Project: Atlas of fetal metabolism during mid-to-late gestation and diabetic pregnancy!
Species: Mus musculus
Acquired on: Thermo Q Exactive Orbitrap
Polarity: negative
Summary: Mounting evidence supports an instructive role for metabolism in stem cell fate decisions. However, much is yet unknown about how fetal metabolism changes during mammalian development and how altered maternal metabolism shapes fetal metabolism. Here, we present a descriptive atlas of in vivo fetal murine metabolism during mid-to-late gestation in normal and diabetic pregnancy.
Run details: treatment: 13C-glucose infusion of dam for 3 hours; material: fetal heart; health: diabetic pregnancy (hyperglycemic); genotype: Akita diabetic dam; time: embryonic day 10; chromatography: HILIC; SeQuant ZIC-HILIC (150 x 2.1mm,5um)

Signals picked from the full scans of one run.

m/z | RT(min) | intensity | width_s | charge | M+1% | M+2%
206.0203 | 8.89 | 2.2e4 | 48 | - | - | -
172.9694 | 8.89 | 1.5e4 | 20 | - | - | -
161.9928 | 8.94 | 3.0e5 | 16 | - | - | -
175.0240 | 8.94 | 2.5e5 | 53 | - | - | -
398.1301 | 8.94 | 2.4e5 | 20 | 1 | 13 | -
217.9886 | 8.94 | 2.1e5 | 10 | - | - | -
122.0236 | 8.94 | 2.0e5 | 42 | - | - | -
120.0192 | 8.94 | 1.9e5 | 23 | - | - | -
167.0089 | 8.94 | 1.9e5 | 20 | - | - | -
239.0342 | 8.94 | 1.4e5 | 20 | - | - | -
351.0995 | 8.94 | 1.4e5 | 13 | - | - | -
177.0397 | 8.94 | 1.4e5 | 23 | - | - | -
340.9971 | 8.94 | 1.4e5 | 10 | - | - | -
160.0241 | 8.94 | 1.3e5 | 20 | - | - | -
123.0189 | 8.94 | 1.1e5 | 23 | - | - | -
208.0244 | 8.94 | 1.0e5 | 17 | - | - | -
180.0037 | 8.94 | 8.9e4 | 16 | - | - | -
223.9937 | 8.94 | 8.8e4 | 13 | - | - | -
201.9856 | 8.94 | 8.1e4 | 13 | - | - | -
195.9687 | 8.94 | 7.3e4 | 13 | - | - | -
260.0888 | 8.94 | 6.9e4 | 20 | - | - | -
167.9964 | 8.94 | 5.3e4 | 16 | - | - | -
94.9918 | 8.94 | 3.9e4 | 64 | - | - | -
182.9776 | 8.94 | 2.8e4 | 128 | - | - | -
195.0293 | 8.94 | 2.8e4 | 30 | - | - | -
182.9467 | 8.94 | 2.7e4 | 29 | - | - | -
193.0347 | 8.99 | 3.1e5 | 20 | - | - | -
259.9706 | 8.99 | 2.8e5 | 13 | - | - | -
347.0396 | 8.99 | 1.8e5 | 17 | - | - | -
219.9777 | 8.99 | 9.4e4 | 23 | - | - | -
274.1410 | 8.99 | 5.3e4 | 17 | - | - | -
179.0091 | 8.99 | 5.2e4 | 20 | - | - | -
219.0617 | 8.99 | 5.2e4 | 20 | - | - | -
266.0881 | 8.99 | 4.9e4 | 20 | - | - | -
141.0079 | 8.99 | 4.0e4 | 17 | - | - | -
503.1615 | 8.99 | 3.3e4 | 33 | - | - | -
249.0151 | 8.99 | 3.0e4 | 48 | - | - | -
179.9967 | 8.99 | 2.7e4 | 17 | - | - | -
207.0040 | 8.99 | 2.5e4 | 29 | - | - | -
335.9655 | 9.05 | 3.7e5 | 14 | - | - | -
229.0115 | 9.05 | 3.4e5 | 23 | 1 | 10 | 9
333.0591 | 9.05 | 2.5e5 | 20 | 1 | 10 | -
298.0237 | 9.05 | 2.4e5 | 36 | - | - | -
622.0688 | 9.05 | 1.1e5 | 17 | - | - | -
242.9909 | 9.05 | 9.3e4 | 10 | - | - | -
209.0197 | 9.05 | 7.1e4 | 23 | - | - | -
280.0355 | 9.05 | 2.4e4 | 44 | - | - | -
164.0092 | 9.05 | 2.2e4 | 42 | - | - | -
288.9967 | 9.11 | 3.7e5 | 17 | - | - | -
96.9429 | 9.11 | 3.5e5 | 10 | - | - | -
326.9886 | 9.11 | 2.9e5 | 17 | - | - | -
96.9931 | 9.11 | 2.2e5 | 17 | - | - | -
138.0185 | 9.11 | 2.0e5 | 30 | - | - | -
194.8730 | 9.11 | 1.8e5 | 20 | - | - | -
96.9545 | 9.11 | 1.4e5 | 10 | - | - | -
182.9551 | 9.11 | 1.2e5 | 185 | - | - | -
182.8969 | 9.11 | 1.1e5 | 40 | - | - | -
749.8555 | 9.11 | 7.0e4 | 13 | - | - | -
264.9866 | 9.11 | 5.7e4 | 13 | - | - | -
653.8416 | 9.11 | 5.6e4 | 13 | - | - | -
751.8178 | 9.11 | 4.8e4 | 17 | - | - | -
182.9279 | 9.11 | 4.5e4 | 40 | - | - | -
210.0151 | 9.11 | 2.6e4 | 13 | - | - | -
395.1294 | 9.11 | 2.6e4 | 24 | - | - | -
166.0653 | 9.11 | 2.0e4 | 221 | - | - | -
182.0088 | 9.17 | 3.5e5 | 43 | 1 | 8 | -
194.9369 | 9.17 | 3.2e5 | 27 | - | - | -
629.8959 | 9.17 | 2.9e5 | 13 | - | - | -
96.9714 | 9.17 | 2.7e5 | 17 | - | - | -
194.9752 | 9.17 | 2.7e5 | 27 | - | - | -
167.0011 | 9.17 | 2.2e5 | 20 | - | - | -
322.0444 | 9.17 | 1.8e5 | 20 | - | - | -
292.9063 | 9.17 | 1.7e5 | 24 | - | - | -
96.9808 | 9.17 | 1.6e5 | 24 | - | - | -
727.8734 | 9.17 | 1.5e5 | 13 | - | - | -
292.9097 | 9.17 | 1.4e5 | 20 | - | - | -
195.0160 | 9.17 | 1.2e5 | 31 | - | - | -
194.9322 | 9.17 | 6.1e4 | 20 | - | - | -
293.0531 | 9.17 | 5.8e4 | 24 | - | - | -
420.0212 | 9.17 | 5.3e4 | 17 | - | - | -
78.9653 | 9.17 | 4.7e4 | 31 | - | - | -
79.9651 | 9.17 | 2.8e4 | 17 | - | - | -
245.1029 | 9.17 | 2.6e4 | 17 | - | - | -
176.9966 | 9.17 | 2.5e4 | 24 | - | - | -
93.0165 | 9.17 | 2.3e4 | 292 | - | - | -
103.0137 | 9.17 | 1.6e4 | 43 | - | - | -
140.9163 | 9.22 | 3.0e5 | 20 | - | - | -
220.8833 | 9.22 | 2.0e5 | 20 | - | - | -
684.8308 | 9.22 | 1.7e5 | 17 | - | - | -
496.8627 | 9.22 | 1.7e5 | 24 | - | - | -
318.8604 | 9.22 | 1.7e5 | 20 | - | - | -
398.8858 | 9.22 | 1.4e5 | 20 | - | - | -
706.8136 | 9.22 | 1.3e5 | 24 | - | - | -
178.9393 | 9.22 | 1.3e5 | 20 | - | - | -
122.9057 | 9.22 | 1.2e5 | 20 | - | - | -
300.8501 | 9.22 | 1.2e5 | 17 | - | - | -
238.8940 | 9.22 | 1.1e5 | 24 | - | - | -
782.8080 | 9.22 | 9.3e4 | 17 | - | - | -
398.8266 | 9.22 | 7.9e4 | 17 | - | - | -
490.8813 | 9.22 | 6.4e4 | 17 | - | - | -
804.7896 | 9.22 | 6.2e4 | 20 | - | - | -
806.7535 | 9.22 | 5.9e4 | 17 | - | - | -
336.0715 | 9.22 | 5.5e4 | 27 | - | - | -
336.8710 | 9.22 | 5.4e4 | 24 | - | - | -
73.2309 | 9.22 | 5.3e4 | 20 | - | - | -
689.9532 | 9.22 | 5.0e4 | 17 | - | - | -
495.8665 | 9.22 | 5.0e4 | 20 | - | - | -
496.8034 | 9.22 | 4.9e4 | 13 | - | - | -
202.8726 | 9.22 | 4.4e4 | 17 | - | - | -
409.1453 | 9.22 | 4.2e4 | 31 | - | - | -
136.0219 | 9.22 | 4.2e4 | 17 | - | - | -
397.8895 | 9.22 | 4.0e4 | 17 | - | - | -
722.7795 | 9.22 | 4.0e4 | 24 | - | - | -
902.7647 | 9.22 | 3.9e4 | 20 | - | - | -
904.7301 | 9.22 | 3.9e4 | 14 | - | - | -
137.9395 | 9.22 | 3.7e4 | 41 | - | - | -
791.3203 | 9.22 | 3.7e4 | 13 | - | - | -
298.8572 | 9.22 | 3.6e4 | 17 | - | - | -
732.7222 | 9.22 | 3.4e4 | 14 | - | - | -
396.0227 | 9.22 | 3.4e4 | 17 | - | - | -
316.8683 | 9.22 | 3.2e4 | 17 | - | - | -
423.1609 | 9.22 | 3.1e4 | 27 | - | - | -
787.9304 | 9.22 | 2.9e4 | 17 | - | - | -
213.0148 | 9.22 | 2.7e4 | 24 | - | - | -
96.9575 | 9.28 | 3.3e5 | 27 | - | - | -
96.9718 | 9.28 | 3.1e5 | 24 | - | - | -
96.9434 | 9.28 | 2.6e5 | 24 | - | - | -
96.9814 | 9.28 | 1.8e5 | 17 | - | - | -
194.9143 | 9.28 | 1.7e5 | 17 | - | - | -
194.9531 | 9.28 | 1.6e5 | 20 | - | - | -
96.9556 | 9.28 | 1.5e5 | 20 | - | - | -
96.9728 | 9.28 | 1.3e5 | 20 | - | - | -
292.9773 | 9.28 | 1.2e5 | 24 | - | - | -
182.9882 | 9.28 | 1.1e5 | 51 | - | - | -
135.9440 | 9.28 | 8.6e4 | 47 | - | - | -
292.8656 | 9.28 | 8.5e4 | 17 | - | - | -
493.9998 | 9.28 | 8.1e4 | 24 | - | - | -
194.9069 | 9.28 | 8.0e4 | 27 | - | - | -
176.9268 | 9.28 | 7.5e4 | 20 | - | - | -
96.9749 | 9.28 | 6.2e4 | 27 | - | - | -
387.1170 | 9.28 | 5.9e4 | 17 | - | - | -
708.7756 | 9.28 | 5.0e4 | 14 | - | - | -
229.0713 | 9.28 | 4.7e4 | 17 | - | - | -
298.0459 | 9.28 | 4.5e4 | 24 | - | - | -
176.9079 | 9.28 | 4.3e4 | 17 | - | - | -
105.0181 | 9.28 | 4.1e4 | 37 | - | - | -
280.9739 | 9.28 | 4.1e4 | 14 | - | - | -
194.9637 | 9.28 | 4.1e4 | 24 | - | - | -
292.8520 | 9.28 | 3.8e4 | 24 | - | - | -
296.0081 | 9.28 | 3.7e4 | 44 | - | - | -
224.0825 | 9.28 | 3.0e4 | 283 | - | - | -
744.7617 | 9.28 | 2.0e4 | 30 | - | - | -
608.8366 | 9.33 | 2.5e5 | 31 | - | - | -
71.0125 | 9.33 | 1.0e5 | 21 | - | - | -
624.8007 | 9.33 | 9.5e4 | 31 | - | - | -
236.9916 | 9.33 | 8.8e4 | 24 | - | - | -
238.9767 | 9.33 | 8.0e4 | 17 | - | - | -
591.9765 | 9.33 | 7.3e4 | 24 | - | - | -
194.9106 | 9.33 | 6.5e4 | 20 | - | - | -
652.7551 | 9.33 | 5.8e4 | 27 | - | - | -
364.0661 | 9.33 | 5.5e4 | 27 | - | - | -
552.9525 | 9.33 | 5.1e4 | 20 | - | - | -
184.9521 | 9.33 | 3.9e4 | 83 | - | - | -
286.9688 | 9.33 | 3.6e4 | 24 | - | - | -
480.9814 | 9.33 | 3.5e4 | 17 | - | - | -
292.8587 | 9.33 | 3.5e4 | 17 | - | - | -
164.9853 | 9.33 | 3.1e4 | 14 | - | - | -
328.9680 | 9.33 | 3.1e4 | 14 | - | - | -
414.8861 | 9.33 | 3.0e4 | 30 | - | - | -
177.0030 | 9.33 | 2.6e4 | 17 | - | - | -
576.8979 | 9.33 | 2.6e4 | 17 | - | - | -
261.1496 | 9.33 | 2.2e4 | 80 | - | - | -
699.9647 | 9.33 | 2.0e4 | 17 | - | - | -
364.9443 | 9.39 | 2.6e5 | 17 | - | - | -
454.9760 | 9.39 | 1.9e5 | 27 | 1 | 17 | 12
432.8561 | 9.39 | 1.6e5 | 37 | - | - | -
534.8041 | 9.39 | 1.4e5 | 37 | - | - | -
171.9999 | 9.39 | 1.2e5 | 17 | - | - | -
262.0325 | 9.39 | 1.2e5 | 27 | - | - | -
132.9955 | 9.39 | 1.2e5 | 24 | - | - | -
504.0109 | 9.39 | 1.1e5 | 41 | - | - | -
632.7813 | 9.39 | 1.1e5 | 30 | - | - | -
133.0184 | 9.39 | 9.4e4 | 17 | - | - | -
269.9778 | 9.39 | 8.8e4 | 17 | - | - | -
601.9878 | 9.39 | 8.3e4 | 34 | - | - | -
133.0172 | 9.39 | 7.7e4 | 34 | - | - | -
133.0081 | 9.39 | 7.5e4 | 14 | - | - | -
526.8245 | 9.39 | 6.5e4 | 34 | - | - | -
360.0093 | 9.39 | 6.5e4 | 24 | - | - | -
428.8563 | 9.39 | 6.3e4 | 37 | - | - | -
458.8529 | 9.39 | 6.2e4 | 27 | - | - | -
730.7580 | 9.39 | 5.5e4 | 27 | - | - | -
728.7950 | 9.39 | 5.2e4 | 30 | - | - | -
203.0667 | 9.39 | 5.2e4 | 17 | - | - | -
363.0197 | 9.39 | 4.9e4 | 20 | - | - | -
738.9835 | 9.39 | 4.0e4 | 17 | - | - | -
303.0121 | 9.39 | 3.8e4 | 14 | - | - | -
828.7339 | 9.39 | 3.6e4 | 17 | - | - | -
482.9223 | 9.39 | 3.1e4 | 14 | - | - | -
367.9542 | 9.39 | 3.0e4 | 24 | - | - | -
